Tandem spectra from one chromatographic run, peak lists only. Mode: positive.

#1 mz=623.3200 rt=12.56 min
strong (>30%): 433.1546 434.1576 623.3173
medium (5-30%): 147.1170 244.9977 377.0916 378.0954 435.1602
weak (<5%): 148.1205 189.1636 190.1678 223.0520 224.0560 239.0467 279.1146 295.1097 296.1127 321.0292 322.0316 510.1903 566.2509

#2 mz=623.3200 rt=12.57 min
strong (>30%): 433.1794 434.1689 510.2213 511.2183 566.2852 567.2642
medium (5-30%): 241.1910 242.2071 271.2128 272.2079 273.2093 279.1507 280.1407 335.1134 336.1757 337.1703 377.0646 378.1031 435.2238 454.0984 509.2001 565.2726

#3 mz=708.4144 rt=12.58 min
strong (>30%): 184.1432 434.3252 562.4931 578.4748 621.4672 622.6350 633.6456 664.5145 672.4625 689.8268 690.6530 697.9631
medium (5-30%): 239.1807 330.9117 385.1710 502.4534 517.6514 534.9808 604.3535 632.6790 648.0029 705.7832

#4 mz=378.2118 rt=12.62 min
strong (>30%): 97.1206 99.0830 111.1424 113.0894 115.1373 123.1145 141.0762 157.0841 248.1257 360.2872 361.1670
medium (5-30%): 95.1066 109.0031 139.0610 142.1811 151.0722 155.1622 159.2092 289.2218 318.1439 342.2737 359.4285

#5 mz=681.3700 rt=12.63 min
strong (>30%): 184.1323 437.2216 551.3772 605.4462 621.4874 622.3824 623.4671 663.3721
medium (5-30%): 309.2453 363.1896 365.2589 421.2983 451.2443 481.3062 493.3182 500.5400 518.5660 549.3330 593.3232 607.4882 672.2479 673.1246

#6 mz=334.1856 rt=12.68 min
strong (>30%): 169.1808 171.1670 316.1855 317.2243
medium (5-30%): 99.0818 109.1300 111.1005 113.1020 115.0917 123.1529 141.1329 149.0794 155.1447 157.0690 167.0755 204.1796 241.2185 257.2164 267.2163 274.1794 298.3632 299.1824

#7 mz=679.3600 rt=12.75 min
strong (>30%): 184.0589 661.5222 662.5057
medium (5-30%): 185.2120 407.3829 433.3204 435.3946 475.2322 477.3719 479.3809 489.3867 491.2770 533.3864 549.3864 559.2418 591.4863 618.4550 619.3799 621.3149 623.4946 635.1423 660.6811

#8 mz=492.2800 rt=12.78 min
strong (>30%): 362.1290 457.3305 473.4049 474.3605 475.2632
medium (5-30%): 111.1459 115.0156 123.1401 139.0593 157.1749 213.0602 248.0898 306.1402 319.1801 403.3873 404.2498 425.3178 429.3977 432.3482 434.4456 456.2818 483.5716

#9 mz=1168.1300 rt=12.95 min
strong (>30%): 657.5060 1079.8590 1123.7798 1149.7736 1151.1320
medium (5-30%): 383.1460 505.0954 601.3121 629.2139 686.9120 731.1247 759.7142 913.4008 919.6240 968.0709 1028.0934 1035.3009 1037.7859 1050.6857 1109.5963 1137.9742 1153.0172

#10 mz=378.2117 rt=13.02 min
strong (>30%): 97.0614 99.0375 101.1291 111.1307 113.0954 115.1184 360.3621 361.2584
medium (5-30%): 95.1199 123.1432 137.1674 139.1203 141.1542 142.1786 157.1307 171.1562 231.2145 248.1488 318.0837 320.2726 343.2989 359.2714

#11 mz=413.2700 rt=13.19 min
strong (>30%): 301.1114 312.3318 313.2748 395.2507
medium (5-30%): 123.1432 209.1748 223.1133 225.1445 255.1982 267.1406 272.2434 283.0746 325.2111 339.2509 353.2290 356.3636 367.3643 377.3766 394.2038 396.2162
weak (<5%): 269.1577 281.2184

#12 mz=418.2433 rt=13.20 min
strong (>30%): 127.0986 275.1252 293.1800 401.2381
medium (5-30%): 71.0110 99.1245 123.0713 149.0594 261.1878 279.2596 289.1825 319.3005 331.2614 342.2858 359.3110 361.1531 363.2488 373.3908 375.3574 383.2545 384.2689 402.2398

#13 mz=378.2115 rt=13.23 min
strong (>30%): 99.0390 111.0873 115.0957 123.1150 157.0585 248.2260 318.2762 360.2969 361.2687
medium (5-30%): 125.0900 127.0931 137.1698 151.1291 155.1039 159.2009 171.2017 181.2258 195.1688 231.2825 315.3643 332.2467 343.2346

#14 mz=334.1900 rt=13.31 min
strong (>30%): 316.2265 317.1407
medium (5-30%): 97.1130 99.0853 101.1334 109.1054 111.1368 113.1257 123.1070 125.1693 141.1451 149.1700 157.1257 169.0636 171.1383 187.1658 189.1298 222.1888 234.1517 274.1084 298.3718 299.2166

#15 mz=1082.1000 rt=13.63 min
strong (>30%): 573.1282 601.1058 1065.1388
medium (5-30%): 619.2211 1063.8295
weak (<5%): 535.2800 668.5991 996.8943

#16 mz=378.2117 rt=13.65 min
strong (>30%): 97.0330 99.0930 101.0890 113.1434 115.0059 123.1103 157.0895 248.1406 360.2728 361.2163
medium (5-30%): 109.1004 121.1459 139.0782 141.1630 142.1536 155.1189 231.0529 290.2266 318.2625 327.2173 343.1818 359.2878

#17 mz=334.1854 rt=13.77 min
strong (>30%): 115.1397 169.1635 299.2993 316.1679 317.2247
medium (5-30%): 97.0661 99.1065 101.1092 111.1044 125.1249 129.1407 141.1771 149.1646 155.1900 157.0909 167.1336 171.1525 204.1740 257.2025 272.2889 274.2335 298.3357

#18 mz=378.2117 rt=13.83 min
strong (>30%): 99.0891 113.0920 115.1549 141.1290 157.1866 248.2180 360.3100 361.3105
medium (5-30%): 101.0834 111.1358 123.1063 125.1182 131.1472 139.1270 142.0941 153.1353 289.2788 290.2052 315.1856 318.2424 346.0801 359.4354

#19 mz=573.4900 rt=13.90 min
strong (>30%): 311.2914 337.3096 339.3169
medium (5-30%): 219.1879 237.2224 245.2950 263.2658 319.2678 555.4368
weak (<5%): 135.1170 137.1372 175.1098 217.2243 235.2000 265.2867 335.2878 443.3850 499.5865 513.3070 556.3959

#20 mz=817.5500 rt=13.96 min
strong (>30%): 283.0463 573.4763 632.5729 687.5648 743.5872 757.6173 758.6526 799.0190 799.7543 800.7629
medium (5-30%): 219.2029 441.3425 457.3668 471.3883 511.2880 535.6655 557.4747 587.5071 701.5488 729.5988 730.4403 759.6167

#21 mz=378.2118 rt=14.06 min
strong (>30%): 97.0670 113.1322 115.1503 157.0728 248.1611 360.2693 361.2493
medium (5-30%): 111.1318 123.1239 125.1225 141.1608 142.1349 155.0975 159.0043 163.2139 205.1614 219.2082 231.1829 235.1368 332.3751 343.2611 359.4180

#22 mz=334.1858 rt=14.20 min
strong (>30%): 97.0483 316.2699 317.1716
medium (5-30%): 99.1194 101.1144 109.1361 111.1055 113.1458 123.1130 125.0746 131.1534 155.1293 157.1293 163.1516 167.1464 169.0634 229.2562 257.2380 267.2449 274.2542 299.2676 306.2960

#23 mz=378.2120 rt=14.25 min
strong (>30%): 97.1010 99.0934 113.0833 115.0259 157.1027 248.1865 359.3729 360.2864 361.2454
medium (5-30%): 93.1045 95.0976 101.1122 111.0851 123.1335 141.0901 142.1139 155.1015 231.0819 290.1389 316.1944 342.1835 343.1531

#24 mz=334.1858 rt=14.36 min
strong (>30%): 97.0838 101.1166 113.0717 169.1132 316.2408 317.2456
medium (5-30%): 99.0678 109.0940 111.1518 123.1505 127.0926 129.1163 141.0975 149.0202 157.0974 167.0822 171.1782 204.1824 274.3022 276.1813 299.1469 306.3622

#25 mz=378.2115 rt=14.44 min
strong (>30%): 97.0922 101.1360 113.1263 115.1272 123.0680 141.0417 248.2274 360.2279 361.2402
medium (5-30%): 95.1129 107.1473 125.1413 137.1218 142.1578 157.1229 159.0947 171.0690 181.1130 231.0101 318.2088 343.2008 359.3900

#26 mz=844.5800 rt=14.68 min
strong (>30%): 520.6302 724.6304 743.6337 785.6208 786.5668 826.5131 827.8088
medium (5-30%): 222.0320 339.2671 424.2760 481.3999 483.3585 486.3006 584.7484 590.3140 623.6317 656.3989 712.5484 756.5342 757.4874 784.4896 808.7181

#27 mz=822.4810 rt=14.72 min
strong (>30%): 604.3912 763.6423
medium (5-30%): 184.1371 386.2257 549.6111 637.6936 692.5225 735.5557 762.6921 766.6321 803.7838 804.6232
weak (<5%): 481.2999 518.4619 548.6155 550.6045 577.5344 639.8256 734.6404 761.6093 787.5120 805.7080

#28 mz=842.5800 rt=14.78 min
strong (>30%): 439.2985 468.2325 485.3118 486.5112 582.4606 620.5385 636.3187 642.5347 650.4150 657.7373 660.5159 671.6893 702.7841 724.7332 745.8777 810.5189 824.6253 830.6979
medium (5-30%): 600.5514 675.9467 806.6967 823.6146

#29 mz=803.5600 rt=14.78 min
strong (>30%): 219.1744 220.1778
medium (5-30%): 184.0733 221.1804 716.4315
weak (<5%): 178.0377 259.7809 351.0238 486.4704 513.7416 599.0733 609.7367 633.4037 679.1813 682.8765 687.4163 692.8542 715.4363 768.3956

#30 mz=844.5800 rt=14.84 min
strong (>30%): 221.9646 566.2819 590.2955 645.6218 724.6646 743.5115 757.5928 785.7562 826.6060 827.7366
medium (5-30%): 283.1584 461.2987 549.4083 562.1991 573.5110 584.5383 588.2686 659.7021 714.5021 784.6169 786.6783 808.5898

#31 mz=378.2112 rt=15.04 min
strong (>30%): 99.1235 113.0912 115.1533 157.1283 248.1490 360.2755 361.1778
medium (5-30%): 97.1325 101.1054 123.1057 132.1590 141.1274 142.1405 155.1256 159.1800 222.9575 290.2487 304.2689 318.1768 332.3811 343.1885 369.9262

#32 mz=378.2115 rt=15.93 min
strong (>30%): 97.1279 111.1176 115.0226 157.1234 248.2472 360.4081 361.2987
medium (5-30%): 101.0547 109.1036 113.1206 117.0855 131.1481 137.1114 139.1329 168.9881 171.1413 205.1901 262.2794 318.3560 320.1867 343.2442 359.3853

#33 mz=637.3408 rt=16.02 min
strong (>30%): 375.0902 431.1582
medium (5-30%): 311.1211 353.1419 367.1894 581.2644
weak (<5%): 281.1883 319.0440 337.1559 385.1848 417.1499 449.1172

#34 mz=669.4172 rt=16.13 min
strong (>30%): 308.2731 309.3152 539.4161 571.5500 609.6154 611.4073 651.6071
medium (5-30%): 209.1272 283.1738 335.3339 339.1519 353.2105 362.3835 365.3861 381.1954 395.3271 397.2877 425.2409 481.3774 581.4472 634.5079 652.6097

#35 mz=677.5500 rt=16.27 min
strong (>30%): 184.0734
medium (5-30%): 185.0770 186.0777

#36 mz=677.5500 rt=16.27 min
strong (>30%): 184.0827 185.0774
medium (5-30%): 186.0698 659.6482

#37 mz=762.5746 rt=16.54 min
strong (>30%): 184.0734
medium (5-30%): 95.0853 577.5090 621.4877 762.5652
weak (<5%): 99.0440 121.1010 123.8392 126.9743 196.1553 337.2726 378.9371 576.5053 645.7602

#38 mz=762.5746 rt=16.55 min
strong (>30%): 577.6226 704.5584
medium (5-30%): 575.5490 576.6371 621.4739
weak (<5%): 184.0451 718.9225 744.7782

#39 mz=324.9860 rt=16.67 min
strong (>30%): 265.2678 279.1037 307.2766
medium (5-30%): 123.1252 139.1101 167.1890 195.1889 223.2534 237.1788 245.0295 267.1966 289.2228 293.1467
weak (<5%): 153.0027 173.1233 179.1758 181.1541 193.1142 224.1899 251.1146 280.3355 288.0320

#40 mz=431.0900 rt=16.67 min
strong (>30%): 149.0449 342.0183 343.0157 360.0292 361.0264
medium (5-30%): 147.0656 150.0438 151.0417 167.0555 225.0430 326.9847 341.0174 359.0285 431.0876
weak (<5%): 169.0523 227.0396 325.9860 344.9959

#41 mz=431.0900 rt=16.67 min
strong (>30%): 342.0570 343.0237
medium (5-30%): 341.0640 358.9591 360.0320 360.9878

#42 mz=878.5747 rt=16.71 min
strong (>30%): 748.5304 791.7014 819.7496 860.6912
medium (5-30%): 463.4374 473.4207 474.3986 476.4188 499.3918 576.4344 578.6443 603.4313 604.1568 641.5767 651.8207 692.7526 722.5399 818.6539 823.4935 828.9547 843.6341 862.0134

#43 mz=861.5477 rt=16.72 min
strong (>30%): 601.5400 730.5825
medium (5-30%): 313.3148 731.5406 843.6617
weak (<5%): 341.3917 555.3578 605.4551 675.7258 676.6439 773.5590 776.7166 844.7388

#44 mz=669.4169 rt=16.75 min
strong (>30%): 571.5920 611.3863
medium (5-30%): 340.2019 549.4767 651.5984
weak (<5%): 321.2049 329.1707 337.0233 397.0231 425.2542 431.2174 523.4172 535.0845 539.3204 544.3484 545.6113 563.5236 595.4283 612.0636 626.0273 633.5131 652.3755

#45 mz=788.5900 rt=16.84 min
strong (>30%): 603.5948 730.6268
medium (5-30%): 601.6013 602.6341

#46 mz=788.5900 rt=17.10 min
strong (>30%): 603.5850 730.6159
medium (5-30%): 601.5648 602.6091
weak (<5%): 367.2063

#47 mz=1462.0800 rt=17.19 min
strong (>30%): 730.6301 731.6516 732.6289
medium (5-30%): 744.6459 745.6681 746.6805 914.8370
weak (<5%): 913.8112 915.8636 1403.1483

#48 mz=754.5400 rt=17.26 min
strong (>30%): 184.1189 694.5890 695.5498
medium (5-30%): 570.5626 571.5717 693.6588
weak (<5%): 569.5782

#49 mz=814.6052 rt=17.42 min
strong (>30%): 629.5891 756.6445
medium (5-30%): 627.6155 628.6633 755.5839

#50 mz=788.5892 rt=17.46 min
strong (>30%): 603.6238 730.6409
medium (5-30%): 602.7034 647.6031
weak (<5%): 601.6910

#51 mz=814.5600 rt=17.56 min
strong (>30%): 628.6621 629.6069
medium (5-30%): 627.6260
weak (<5%): 715.6735 716.7550

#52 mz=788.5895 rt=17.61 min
strong (>30%): 603.6451 647.6126 730.6537
medium (5-30%): 602.8312
weak (<5%): 601.6771

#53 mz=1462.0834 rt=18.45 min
strong (>30%): 706.5411 756.5844
medium (5-30%): 720.5806 770.5754 939.6465
weak (<5%): 704.6620 757.6136 758.6376 889.5969 940.6929 941.6792 942.7543 1403.1497

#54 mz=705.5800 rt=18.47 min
strong (>30%): 184.0735
medium (5-30%): 185.0770 186.0777

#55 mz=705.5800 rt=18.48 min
strong (>30%): 184.0918 185.0710
medium (5-30%): 186.0940 687.6851
weak (<5%): 686.7250

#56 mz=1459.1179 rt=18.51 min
strong (>30%): 703.6762 756.6733 939.7128
medium (5-30%): 770.7094
weak (<5%): 717.7867 940.3306

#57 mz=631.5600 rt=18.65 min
strong (>30%): 341.4178 342.3570
medium (5-30%): 271.2989 272.3221 343.3114
weak (<5%): 346.3295 396.4732

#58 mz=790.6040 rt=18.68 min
strong (>30%): 184.0733
medium (5-30%): 605.5386 649.5187
weak (<5%): 111.8736 118.1603 139.9129 174.9338 174.9798 195.9761 296.1242 299.9948 484.5720 513.1177 550.9839 576.7539 586.8975 669.4843 776.5348

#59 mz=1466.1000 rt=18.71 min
strong (>30%): 732.8616 733.7141
medium (5-30%): 734.6177 746.7422 747.7100 916.8027
weak (<5%): 748.6719 915.7526 1406.2662 1407.2179

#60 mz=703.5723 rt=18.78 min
strong (>30%): 184.0660
medium (5-30%): 562.6589 685.6831

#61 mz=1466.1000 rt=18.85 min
strong (>30%): 732.7119 733.6874 734.6747
medium (5-30%): 746.6744 747.7280 748.7150
weak (<5%): 915.8613 916.8944 917.8842 1406.4862 1407.2448

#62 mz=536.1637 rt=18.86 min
strong (>30%): 149.0450 281.0513 299.0620 415.0371
medium (5-30%): 147.0658 167.0555 221.0846 223.0639 239.0951 326.9662 341.0179 344.9768 359.0288
weak (<5%): 225.0432 355.0704 503.1080

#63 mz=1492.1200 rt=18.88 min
strong (>30%): 732.6541 733.6709 758.6733 759.6829 760.6809
medium (5-30%): 734.6508 746.6874 747.6605 772.7100 773.6866 774.7477 942.7717 1432.1321 1433.2211
weak (<5%): 748.6423 915.8260 916.7786 917.8080 941.9412 943.7769

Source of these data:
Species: Homo sapiens
Mass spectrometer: LTQ Orbitrap Velos
Preparation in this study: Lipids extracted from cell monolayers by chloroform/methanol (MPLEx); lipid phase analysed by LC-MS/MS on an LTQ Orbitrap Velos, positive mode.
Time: 72 h
Method: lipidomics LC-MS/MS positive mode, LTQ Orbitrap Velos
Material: hepatocarcinoma cell line cells
Treatment: mock infection (no virus)
Extract: chloroform/methanol lipid phase (MPLEx)
Data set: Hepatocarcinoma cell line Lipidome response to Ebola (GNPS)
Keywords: omics, lipidomics, Ebola
Repository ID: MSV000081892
